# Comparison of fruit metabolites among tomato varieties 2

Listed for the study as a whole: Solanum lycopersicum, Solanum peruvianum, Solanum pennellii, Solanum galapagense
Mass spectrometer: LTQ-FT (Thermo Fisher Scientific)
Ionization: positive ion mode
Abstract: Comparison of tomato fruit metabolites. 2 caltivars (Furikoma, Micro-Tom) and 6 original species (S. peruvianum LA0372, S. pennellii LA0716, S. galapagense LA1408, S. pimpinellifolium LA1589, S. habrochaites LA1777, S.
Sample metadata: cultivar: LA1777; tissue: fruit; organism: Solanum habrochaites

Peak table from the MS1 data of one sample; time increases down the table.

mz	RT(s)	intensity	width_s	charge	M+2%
376.023	2340	8.2e3	71	-	-
338.342	2342	9.5e3	16	-	-
609.240	2342	8.6e3	84	-	-
381.036	2344	2.7e4	34	-	-
810.383	2344	1.4e4	35	-	-
610.214	2344	1.0e4	26	-	-
382.030	2346	2.3e4	35	-	-
611.277	2346	8.0e3	80	-	-
266.233	2348	3.4e4	36	-	-
539.624	2348	1.4e4	30	-	-
359.750	2348	1.4e4	24	-	-
782.587	2350	3.8e4	24	-	-
540.604	2350	2.1e4	181	-	-
359.740	2350	1.1e4	16	-	-
835.516	2350	8.3e3	35	-	-
378.019	2350	5.2e3	20	-	-
782.621	2352	6.7e3	43	-	-
236.178	2354	5.9e3	20	-	-
783.556	2356	3.1e4	375	-	-
295.227	2356	2.0e4	10	-	-
734.573	2356	9.6e3	47	-	-
143.118	2358	9.7e3	18	-	-
198.185	2358	9.5e3	20	-	-
540.956	2358	7.9e3	56	-	-
249.206	2360	2.8e4	10	-	-
311.995	2360	5.2e3	14	-	-
266.233	2364	2.9e4	16	-	-
812.423	2364	9.7e3	45	-	-
744.556	2364	8.9e3	24	-	-
546.279	2366	6.4e3	12	-	-
309.995	2366	6.0e3	10	-	-
818.415	2368	1.5e4	73	-	-
611.277	2370	8.5e3	18	-	-
376.050	2370	8.2e3	18	-	-
381.036	2372	2.4e4	13	-	-
346.093	2372	2.4e4	6	-	-
359.746	2372	1.2e4	36	-	-
609.310	2372	7.3e3	43	-	-
378.020	2372	5.3e3	21	-	-
541.283	2374	3.3e4	111	-	-
